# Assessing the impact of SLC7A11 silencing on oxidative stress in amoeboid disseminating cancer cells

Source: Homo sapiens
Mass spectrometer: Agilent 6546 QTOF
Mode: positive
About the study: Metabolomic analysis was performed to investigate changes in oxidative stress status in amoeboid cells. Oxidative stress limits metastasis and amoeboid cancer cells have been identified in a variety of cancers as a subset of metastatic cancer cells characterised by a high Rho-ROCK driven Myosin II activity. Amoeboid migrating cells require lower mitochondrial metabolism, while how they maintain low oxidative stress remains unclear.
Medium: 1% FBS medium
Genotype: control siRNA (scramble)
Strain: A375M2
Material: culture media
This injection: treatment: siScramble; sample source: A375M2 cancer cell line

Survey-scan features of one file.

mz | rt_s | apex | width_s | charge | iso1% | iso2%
235.995 | 255 | 7.4e3 | 5 | - | - | -
118.085 | 256 | 3.5e4 | 9 | 1 | 7 | -
258.143 | 256 | 3.2e4 | 5 | - | - | -
199.107 | 256 | 2.8e4 | 6 | 1 | 13 | -
167.092 | 256 | 2.1e4 | 4 | - | - | -
112.050 | 256 | 2.0e4 | 5 | - | - | -
664.128 | 256 | 1.6e4 | 41 | - | - | -
305.083 | 256 | 9.6e3 | 3 | - | - | -
310.107 | 256 | 8.9e3 | 8 | 1 | 32 | -
569.181 | 256 | 7.8e3 | 6 | - | - | -
258.979 | 256 | 7.7e3 | 4 | - | - | -
348.058 | 256 | 7.5e3 | 6 | - | - | -
246.063 | 256 | 7.0e3 | 5 | - | - | -
100.075 | 256 | 6.8e3 | 5 | - | - | -
344.103 | 256 | 6.3e3 | 6 | - | - | -
235.118 | 257 | 3.6e4 | 6 | - | - | -
286.174 | 257 | 3.4e4 | 5 | 1 | 15 | -
262.127 | 257 | 2.9e4 | 6 | 1 | 19 | -
241.117 | 257 | 2.4e4 | 6 | - | - | -
254.149 | 257 | 2.0e4 | 5 | - | - | -
362.194 | 257 | 1.8e4 | 5 | - | - | -
199.070 | 257 | 1.3e4 | 9 | - | - | -
158.117 | 257 | 1.3e4 | 4 | - | - | -
352.160 | 257 | 1.3e4 | 5 | - | - | -
147.112 | 257 | 1.2e4 | 8 | - | - | -
543.311 | 257 | 1.1e4 | 5 | - | - | -
288.201 | 257 | 1.1e4 | 5 | - | - | -
112.075 | 257 | 1.1e4 | 6 | - | - | -
143.081 | 257 | 1.0e4 | 7 | - | - | -
280.137 | 257 | 9.6e3 | 4 | - | - | -
110.096 | 257 | 9.6e3 | 6 | - | - | -
934.278 | 257 | 9.2e3 | 5 | - | - | -
216.122 | 257 | 9.1e3 | 5 | - | - | -
102.091 | 257 | 8.7e3 | 7 | - | - | -
144.101 | 257 | 8.7e3 | 5 | - | - | -
211.142 | 257 | 7.4e3 | 7 | - | - | -
167.117 | 257 | 7.2e3 | 8 | - | - | -
237.121 | 257 | 6.4e3 | 6 | - | - | -
129.101 | 257 | 6.3e3 | 5 | - | - | -
890.315 | 258 | 3.9e4 | 5 | 1 | 41 | 20
210.141 | 258 | 1.9e4 | 8 | - | - | -
559.139 | 258 | 1.3e4 | 5 | - | - | -
508.148 | 258 | 9.6e3 | 4 | - | - | -
912.295 | 258 | 9.2e3 | 5 | - | - | -
227.138 | 258 | 8.9e3 | 6 | - | - | -
502.132 | 258 | 8.0e3 | 6 | - | - | -
281.135 | 258 | 7.6e3 | 7 | - | - | -
1259.300 | 259 | 3.4e4 | 7 | 1 | 47 | 30
1281.281 | 259 | 1.5e4 | 6 | 1 | 43 | 37
274.091 | 259 | 1.4e4 | 5 | - | - | -
380.030 | 259 | 7.1e3 | 6 | - | - | -
102.127 | 259 | 7.0e3 | 6 | - | - | -
434.211 | 259 | 6.4e3 | 6 | - | - | -
150.056 | 260 | 3.0e4 | 7 | 1 | 10 | -
105.000 | 260 | 7.6e3 | 6 | - | - | -
111.007 | 261 | 1.7e4 | 5 | - | - | -
849.135 | 261 | 1.3e4 | 7 | 1 | 34 | -
871.118 | 261 | 1.3e4 | 7 | 1 | 28 | -
444.988 | 261 | 1.2e4 | 6 | - | - | -
314.083 | 261 | 9.6e3 | 9 | - | - | -
139.002 | 261 | 8.0e3 | 5 | - | - | -
294.099 | 261 | 7.8e3 | 6 | - | - | -
451.004 | 261 | 6.5e3 | 8 | - | - | -
893.099 | 261 | 6.3e3 | 10 | - | - | -
229.153 | 262 | 4.2e4 | 7 | 1 | 15 | -
236.997 | 262 | 3.2e4 | 10 | - | - | -
407.029 | 262 | 1.4e4 | 5 | - | - | -
245.148 | 262 | 1.3e4 | 17 | - | - | -
124.990 | 262 | 9.6e3 | 6 | - | - | -
615.032 | 262 | 9.1e3 | 4 | - | - | -
230.980 | 262 | 8.5e3 | 6 | - | - | -
877.131 | 262 | 6.9e3 | 9 | 1 | 37 | -
679.188 | 263 | 2.9e4 | 6 | 1 | 21 | 13
360.021 | 263 | 2.6e4 | 5 | - | - | -
406.943 | 263 | 2.2e4 | 5 | - | - | -
781.215 | 263 | 2.0e4 | 10 | 1 | 31 | 18
472.110 | 263 | 1.9e4 | 16 | 1 | 22 | -
344.045 | 263 | 1.3e4 | 5 | - | - | -
701.169 | 263 | 1.2e4 | 7 | 1 | 29 | -
552.047 | 263 | 1.1e4 | 4 | - | - | -
319.138 | 263 | 1.1e4 | 7 | - | - | -
489.064 | 264 | 2.5e4 | 5 | - | - | -
122.059 | 264 | 1.9e4 | 21 | - | - | -
291.067 | 264 | 1.1e4 | 16 | - | - | -
623.135 | 264 | 1.0e4 | 11 | - | - | -
100.021 | 264 | 8.9e3 | 19 | - | - | -
258.027 | 264 | 7.0e3 | 7 | - | - | -
382.003 | 264 | 6.4e3 | 4 | - | - | -
181.059 | 264 | 6.1e3 | 18 | - | - | -
108.044 | 265 | 1.7e4 | 20 | - | - | -
107.072 | 266 | 2.9e4 | 20 | - | - | -
202.179 | 266 | 8.8e3 | 19 | - | - | -
110.034 | 266 | 8.8e3 | 9 | - | - | -
600.151 | 266 | 7.4e3 | 14 | - | - | -
325.033 | 266 | 7.3e3 | 15 | - | - | -
329.059 | 267 | 4.5e4 | 25 | - | - | -
640.143 | 267 | 2.2e4 | 35 | - | - | -
137.046 | 267 | 2.2e4 | 22 | 1 | 15 | -
294.066 | 267 | 1.1e4 | 22 | - | - | -
348.032 | 267 | 1.1e4 | 26 | 2 | 30 | -
153.039 | 267 | 6.8e3 | 15 | - | - | -
105.044 | 268 | 2.7e4 | 17 | - | - | -
673.081 | 268 | 8.8e3 | 21 | - | - | -
330.058 | 268 | 6.9e3 | 24 | - | - | -
320.545 | 268 | 6.2e3 | 27 | - | - | -
297.542 | 268 | 6.1e3 | 20 | - | - | -
153.081 | 269 | 1.4e4 | 21 | - | - | -
109.051 | 269 | 1.3e4 | 22 | - | - | -
363.076 | 269 | 9.6e3 | 17 | - | - | -
140.015 | 269 | 9.1e3 | 17 | - | - | -
145.052 | 269 | 8.5e3 | 22 | - | - | -
190.051 | 269 | 6.8e3 | 16 | - | - | -
180.044 | 269 | 6.6e3 | 21 | - | - | -
231.042 | 270 | 4.5e4 | 19 | 1 | 13 | -
124.082 | 270 | 3.1e4 | 21 | 1 | 11 | -
165.025 | 270 | 1.8e4 | 16 | - | - | -
616.159 | 270 | 1.5e4 | 16 | 1 | 55 | -
473.094 | 270 | 1.4e4 | 22 | 1 | 26 | -
1275.265 | 270 | 1.4e4 | 12 | 1 | 52 | 35
819.087 | 270 | 1.2e4 | 20 | - | - | -
644.144 | 270 | 1.2e4 | 58 | 1 | 29 | -
384.091 | 270 | 1.2e4 | 22 | - | - | -
321.069 | 270 | 9.0e3 | 22 | - | - | -
278.569 | 270 | 8.7e3 | 23 | - | - | -
1237.815 | 270 | 8.2e3 | 10 | 1 | 93 | -
182.060 | 270 | 7.7e3 | 17 | - | - | -
310.085 | 270 | 7.4e3 | 33 | - | - | -
118.016 | 270 | 7.0e3 | 19 | - | - | -
270.056 | 270 | 6.7e3 | 15 | - | - | -
818.109 | 270 | 6.4e3 | 13 | - | - | -
125.078 | 271 | 3.8e4 | 19 | - | - | -
238.023 | 271 | 3.6e4 | 19 | - | - | -
555.121 | 271 | 3.1e4 | 16 | 1 | 44 | 12
134.048 | 271 | 2.3e4 | 18 | - | - | -
246.046 | 271 | 1.9e4 | 19 | - | - | -
142.031 | 271 | 1.7e4 | 22 | - | - | -
539.143 | 271 | 1.1e4 | 13 | - | - | -
1413.281 | 271 | 9.1e3 | 12 | 1 | 53 | 40
185.037 | 271 | 8.2e3 | 24 | - | - | -
292.051 | 271 | 7.7e3 | 20 | - | - | -
1248.305 | 271 | 6.6e3 | 11 | 2 | 93 | -
269.043 | 272 | 2.6e4 | 16 | 1 | 16 | -
233.057 | 272 | 1.4e4 | 16 | - | - | -
260.079 | 272 | 1.2e4 | 18 | - | - | -
442.052 | 272 | 9.4e3 | 16 | - | - | -
131.993 | 272 | 8.7e3 | 19 | - | - | -
1237.829 | 272 | 8.7e3 | 8 | 1 | 87 | -
342.057 | 272 | 8.0e3 | 21 | - | - | -
267.005 | 272 | 6.6e3 | 17 | - | - | -
1236.313 | 272 | 6.1e3 | 11 | - | - | -
251.032 | 273 | 2.1e4 | 18 | 1 | 16 | -
248.061 | 273 | 1.7e4 | 21 | - | - | -
309.077 | 273 | 1.5e4 | 19 | - | - | -
133.053 | 273 | 1.4e4 | 20 | - | - | -
313.010 | 273 | 1.2e4 | 18 | - | - | -
362.082 | 273 | 1.0e4 | 17 | - | - | -
1260.320 | 273 | 8.4e3 | 11 | - | - | -
489.120 | 273 | 7.3e3 | 17 | - | - | -
214.023 | 273 | 6.6e3 | 24 | - | - | -
147.075 | 273 | 6.1e3 | 22 | - | - | -
795.126 | 274 | 2.8e4 | 20 | - | - | -
235.055 | 274 | 1.4e4 | 18 | - | - | -
253.065 | 274 | 6.5e3 | 16 | - | - | -
540.145 | 274 | 6.0e3 | 12 | - | - | -
281.060 | 275 | 1.7e4 | 20 | 1 | 30 | 32
528.068 | 275 | 9.0e3 | 25 | - | - | -
343.043 | 275 | 7.2e3 | 22 | - | - | -
1413.300 | 275 | 6.1e3 | 9 | - | - | -
833.073 | 276 | 4.2e4 | 24 | 1 | 22 | 16
189.050 | 276 | 2.0e4 | 18 | - | - | -
327.065 | 276 | 1.7e4 | 21 | - | - | -
247.053 | 276 | 6.9e3 | 19 | - | - | -
817.104 | 277 | 2.1e4 | 28 | 1 | 32 | 30
459.012 | 277 | 1.2e4 | 20 | - | - | -
329.560 | 277 | 1.1e4 | 24 | - | - | -
497.116 | 277 | 1.0e4 | 12 | - | - | -
100.038 | 277 | 8.8e3 | 16 | - | - | -
412.099 | 278 | 1.7e4 | 6 | - | - | -
395.052 | 278 | 1.2e4 | 21 | 1 | 31 | -
127.086 | 278 | 9.5e3 | 16 | - | - | -
796.127 | 278 | 6.8e3 | 23 | 1 | 72 | -
152.031 | 279 | 3.0e4 | 20 | - | - | -
173.091 | 279 | 1.4e4 | 17 | - | - | -
855.052 | 279 | 1.3e4 | 32 | - | - | -
540.071 | 279 | 1.2e4 | 21 | 1 | 36 | -
494.982 | 279 | 1.0e4 | 12 | - | - | -
971.087 | 279 | 7.4e3 | 19 | - | - | -
156.092 | 279 | 6.7e3 | 15 | - | - | -
473.001 | 280 | 3.6e4 | 18 | 1 | 19 | -
126.061 | 280 | 2.3e4 | 18 | - | - | -
204.133 | 280 | 1.9e4 | 42 | - | - | -
127.062 | 280 | 1.4e4 | 15 | - | - | -
204.089 | 280 | 1.1e4 | 13 | - | - | -
457.023 | 280 | 7.2e3 | 17 | - | - | -
390.056 | 280 | 6.7e3 | 11 | - | - | -
352.097 | 280 | 6.3e3 | 12 | - | - | -
368.074 | 281 | 1.9e4 | 14 | 1 | 22 | -
448.061 | 281 | 1.6e4 | 21 | 1 | 20 | -
327.981 | 281 | 1.4e4 | 18 | - | - | -
1009.034 | 281 | 7.7e3 | 17 | - | - | -
106.013 | 281 | 7.6e3 | 23 | - | - | -
432.084 | 281 | 7.6e3 | 21 | - | - | -
871.020 | 281 | 7.4e3 | 25 | 1 | 35 | -
340.043 | 281 | 6.1e3 | 13 | - | - | -
319.019 | 282 | 2.3e4 | 14 | 1 | 18 | -
281.988 | 282 | 2.2e4 | 15 | 1 | 14 | -
124.023 | 282 | 1.4e4 | 23 | - | - | -
198.023 | 282 | 8.6e3 | 16 | - | - | -
519.920 | 282 | 8.2e3 | 8 | - | - | -
188.002 | 282 | 7.4e3 | 14 | - | - | -
170.028 | 282 | 7.4e3 | 26 | - | - | -
877.035 | 282 | 6.4e3 | 18 | - | - | -
839.088 | 283 | 1.6e4 | 30 | 1 | 28 | -
245.049 | 283 | 1.5e4 | 11 | - | - | -
381.906 | 283 | 1.1e4 | 14 | - | - | -
436.013 | 283 | 1.0e4 | 28 | - | - | -
214.001 | 283 | 9.2e3 | 25 | - | - | -
239.032 | 283 | 9.1e3 | 16 | - | - | -
861.069 | 283 | 8.3e3 | 19 | - | - | -
168.004 | 283 | 7.1e3 | 25 | - | - | -
223.067 | 284 | 2.6e4 | 12 | 1 | 14 | -
325.036 | 284 | 9.3e3 | 11 | - | - | -
414.996 | 285 | 1.4e4 | 12 | - | - | -
365.940 | 285 | 1.2e4 | 15 | - | - | -
258.027 | 285 | 1.0e4 | 8 | - | - | -
387.921 | 286 | 6.9e3 | 11 | - | - | -
148.991 | 294 | 9.0e3 | 26 | - | - | -
922.003 | 296 | 6.1e3 | 29 | 1 | 33 | -
394.979 | 298 | 9.5e3 | 40 | - | - | -
203.051 | 299 | 1.2e4 | 40 | - | - | -
242.977 | 299 | 6.6e3 | 34 | - | - | -
246.933 | 300 | 6.8e3 | 25 | - | - | -
396.884 | 300 | 6.1e3 | 23 | 1 | 26 | -
376.891 | 305 | 1.0e4 | 23 | - | - | -
588.821 | 307 | 9.3e3 | 80 | - | - | -
394.850 | 307 | 7.4e3 | 70 | - | - | -
214.926 | 309 | 1.5e4 | 24 | - | - | -
200.928 | 310 | 8.0e3 | 80 | - | - | -
126.935 | 313 | 1.6e4 | 45 | - | - | -
450.809 | 313 | 8.3e3 | 65 | - | - | -
326.928 | 315 | 2.3e4 | 29 | 1 | 9 | -
167.091 | 315 | 1.1e4 | 9 | - | - | -
173.011 | 315 | 8.2e3 | 15 | - | - | -
304.948 | 316 | 3.8e4 | 30 | 1 | 8 | -
412.860 | 316 | 2.9e4 | 72 | - | - | -
342.895 | 316 | 2.3e4 | 46 | - | - | -
348.912 | 316 | 2.0e4 | 20 | - | - | -
113.007 | 316 | 1.6e4 | 25 | - | - | -
374.903 | 316 | 1.6e4 | 78 | - | - | -
115.086 | 316 | 7.1e3 | 33 | - | - | -
157.033 | 316 | 6.8e3 | 14 | - | - | -
100.990 | 317 | 2.6e4 | 24 | - | - | -
218.938 | 317 | 2.4e4 | 34 | - | - | -
288.970 | 317 | 2.4e4 | 23 | - | - | -
219.016 | 317 | 2.1e4 | 14 | - | - | -
167.080 | 317 | 1.7e4 | 35 | 1 | 12 | -
139.023 | 317 | 1.2e4 | 12 | - | - | -
240.998 | 317 | 1.1e4 | 18 | - | - | -
196.915 | 317 | 1.1e4 | 44 | - | - | -
258.880 | 317 | 1.0e4 | 30 | - | - | -
372.869 | 317 | 9.2e3 | 80 | - | - | -
264.897 | 317 | 9.0e3 | 15 | - | - | -
610.804 | 317 | 8.2e3 | 70 | - | - | -
224.905 | 317 | 7.2e3 | 34 | - | - | -
376.904 | 317 | 6.7e3 | 6 | - | - | -
398.873 | 317 | 6.1e3 | 72 | - | - | -
195.121 | 318 | 3.0e4 | 18 | - | - | -
242.915 | 318 | 2.3e4 | 32 | - | - | -
566.842 | 318 | 1.4e4 | 104 | - | - | -
175.118 | 318 | 1.3e4 | 64 | - | - | -
456.825 | 318 | 1.2e4 | 40 | - | - | -
140.949 | 318 | 1.2e4 | 80 | - | - | -
135.002 | 318 | 1.2e4 | 29 | - | - | -
376.892 | 318 | 1.2e4 | 62 | - | - | -
418.876 | 318 | 9.6e3 | 49 | - | - | -
588.823 | 318 | 9.4e3 | 19 | - | - | -
290.960 | 318 | 9.2e3 | 13 | - | - | -
187.092 | 318 | 7.6e3 | 31 | - | - | -
242.965 | 318 | 7.5e3 | 25 | - | - | -
174.990 | 318 | 7.0e3 | 21 | - | - | -
128.985 | 319 | 4.4e4 | 22 | - | - | -
275.060 | 319 | 2.6e4 | 20 | - | - | -
434.843 | 319 | 2.1e4 | 56 | - | - | -
202.923 | 319 | 1.7e4 | 57 | - | - | -
230.889 | 319 | 1.0e4 | 76 | - | - | -
440.859 | 319 | 8.2e3 | 31 | - | - | -
488.970 | 319 | 8.0e3 | 17 | - | - | -
632.785 | 319 | 6.8e3 | 61 | - | - | -
642.947 | 319 | 6.4e3 | 20 | - | - | -
429.027 | 319 | 6.4e3 | 18 | - | - | -
157.096 | 320 | 2.8e4 | 24 | - | - | -
218.888 | 320 | 1.0e4 | 67 | - | - | -
414.839 | 320 | 7.5e3 | 46 | - | - | -
310.952 | 320 | 6.9e3 | 25 | - | - | -
344.129 | 320 | 6.2e3 | 45 | - | - | -
128.070 | 321 | 3.0e4 | 26 | 1 | 11 | -
362.194 | 321 | 2.8e4 | 8 | 1 | 18 | -
445.006 | 321 | 2.3e4 | 28 | 1 | 17 | -
143.080 | 321 | 2.3e4 | 30 | 1 | 9 | -
466.987 | 321 | 1.3e4 | 23 | 1 | 21 | -
118.946 | 322 | 6.1e3 | 54 | - | - | -
185.100 | 323 | 3.1e4 | 32 | - | - | -
213.086 | 323 | 1.7e4 | 27 | 1 | 16 | -
512.103 | 323 | 9.9e3 | 9 | - | - | -
239.032 | 323 | 7.2e3 | 22 | - | - | -
490.121 | 324 | 2.9e4 | 8 | 1 | 19 | 16
203.101 | 324 | 6.6e3 | 16 | - | - | -
322.146 | 325 | 3.0e4 | 45 | - | - | -
514.074 | 325 | 6.5e3 | 37 | - | - | -
604.789 | 327 | 8.4e3 | 71 | - | - | -
112.038 | 327 | 6.2e3 | 27 | - | - | -
620.968 | 328 | 8.0e3 | 27 | - | - | -
232.099 | 328 | 6.5e3 | 24 | - | - | -
197.127 | 331 | 2.7e4 | 59 | - | - | -
300.146 | 332 | 1.0e4 | 56 | - | - | -
440.138 | 332 | 8.7e3 | 22 | - | - | -
428.827 | 333 | 2.6e4 | 75 | - | - | -
258.143 | 333 | 2.0e4 | 53 | - | - | -
254.159 | 333 | 6.7e3 | 50 | - | - | -
224.101 | 333 | 6.4e3 | 53 | - | - | -
180.929 | 334 | 1.4e4 | 80 | - | - | -
281.122 | 334 | 9.4e3 | 23 | - | - | -
117.930 | 334 | 8.6e3 | 44 | - | - | -
256.175 | 335 | 1.7e4 | 55 | - | - | -
242.120 | 335 | 1.4e4 | 60 | - | - | -
174.110 | 335 | 1.1e4 | 49 | - | - | -
283.138 | 336 | 3.8e4 | 62 | 1 | 19 | -
195.120 | 336 | 3.3e4 | 42 | - | - | -
569.180 | 336 | 2.7e4 | 23 | 1 | 22 | -
237.133 | 336 | 2.6e4 | 61 | 1 | 16 | -
246.933 | 336 | 8.9e3 | 56 | - | - | -
116.940 | 338 | 2.1e4 | 80 | - | - | -
241.127 | 339 | 1.1e4 | 18 | - | - | -
374.914 | 339 | 9.7e3 | 55 | - | - | -
252.864 | 339 | 6.9e3 | 83 | - | - | -
158.091 | 340 | 1.6e4 | 59 | - | - | -
116.070 | 343 | 8.5e3 | 59 | - | - | -
104.052 | 345 | 3.3e4 | 10 | - | - | -
363.967 | 345 | 1.0e4 | 12 | - | - | -
298.868 | 345 | 8.2e3 | 52 | - | - | -
385.948 | 345 | 6.8e3 | 9 | - | - | -
102.054 | 346 | 2.3e4 | 12 | - | - | -
102.925 | 346 | 2.2e4 | 77 | - | - | -
204.122 | 350 | 2.9e4 | 13 | 1 | 11 | -
198.939 | 351 | 2.1e4 | 82 | - | - | -
169.132 | 352 | 6.9e3 | 48 | - | - | -
142.085 | 353 | 8.0e3 | 60 | - | - | -
213.122 | 353 | 7.9e3 | 47 | - | - | -
352.909 | 358 | 6.3e3 | 21 | - | - | -
588.814 | 358 | 6.0e3 | 4 | - | - | -
211.143 | 359 | 6.4e3 | 43 | - | - | -
130.085 | 361 | 1.2e4 | 16 | - | - | -
330.927 | 361 | 1.0e4 | 18 | - | - | -
154.964 | 361 | 6.7e3 | 21 | - | - | -
150.054 | 363 | 3.7e4 | 22 | - | - | -
254.148 | 364 | 8.1e3 | 13 | - | - | -
486.068 | 364 | 8.1e3 | 15 | - | - | -
122.059 | 364 | 7.8e3 | 32 | - | - | -
226.153 | 365 | 4.7e4 | 11 | 1 | 14 | -
294.140 | 365 | 1.6e4 | 15 | - | - | -
128.015 | 366 | 1.0e4 | 25 | - | - | -
252.030 | 366 | 7.1e3 | 24 | - | - | -
406.012 | 366 | 6.5e3 | 10 | - | - | -
199.070 | 367 | 9.2e3 | 45 | - | - | -
503.913 | 367 | 7.1e3 | 24 | - | - | -
679.875 | 367 | 6.1e3 | 24 | - | - | -
641.928 | 368 | 1.6e4 | 23 | 1 | 19 | -
487.947 | 368 | 1.4e4 | 24 | - | - | -
159.042 | 368 | 7.9e3 | 21 | - | - | -
148.022 | 368 | 7.9e3 | 21 | - | - | -
290.011 | 368 | 7.9e3 | 17 | - | - | -
102.016 | 368 | 7.4e3 | 19 | - | - | -
118.016 | 369 | 4.4e4 | 21 | 1 | 6 | 7
149.047 | 369 | 2.1e4 | 21 | - | - | -
205.048 | 369 | 1.4e4 | 19 | - | - | -
525.086 | 369 | 1.2e4 | 14 | 1 | 24 | -
296.019 | 369 | 1.1e4 | 24 | - | - | -
541.051 | 369 | 8.8e3 | 15 | - | - | -
147.014 | 370 | 1.3e4 | 24 | - | - | -
290.004 | 370 | 1.1e4 | 19 | - | - | -
100.027 | 370 | 9.3e3 | 22 | - | - | -
717.014 | 370 | 8.4e3 | 17 | 1 | 26 | -
244.015 | 370 | 7.1e3 | 23 | - | - | -
465.966 | 371 | 4.2e4 | 22 | - | - | -
433.129 | 371 | 2.3e4 | 15 | 1 | 20 | -
471.075 | 371 | 1.4e4 | 15 | 1 | 26 | -
449.989 | 371 | 1.1e4 | 19 | 1 | 29 | -
471.979 | 371 | 7.3e3 | 22 | - | - | -
451.979 | 371 | 6.2e3 | 19 | - | - | -
206.060 | 372 | 2.2e4 | 11 | - | - | -
251.055 | 372 | 9.5e3 | 18 | - | - | -
147.029 | 372 | 9.2e3 | 21 | - | - | -
258.107 | 372 | 9.2e3 | 24 | - | - | -
663.907 | 372 | 8.1e3 | 25 | 1 | 31 | -
276.034 | 372 | 8.1e3 | 17 | - | - | -
101.024 | 372 | 7.1e3 | 22 | - | - | -
433.937 | 375 | 6.4e3 | 20 | - | - | -
380.012 | 376 | 9.6e3 | 38 | - | - | -
220.027 | 378 | 1.6e4 | 34 | 1 | 18 | -
118.040 | 378 | 8.0e3 | 32 | - | - | -
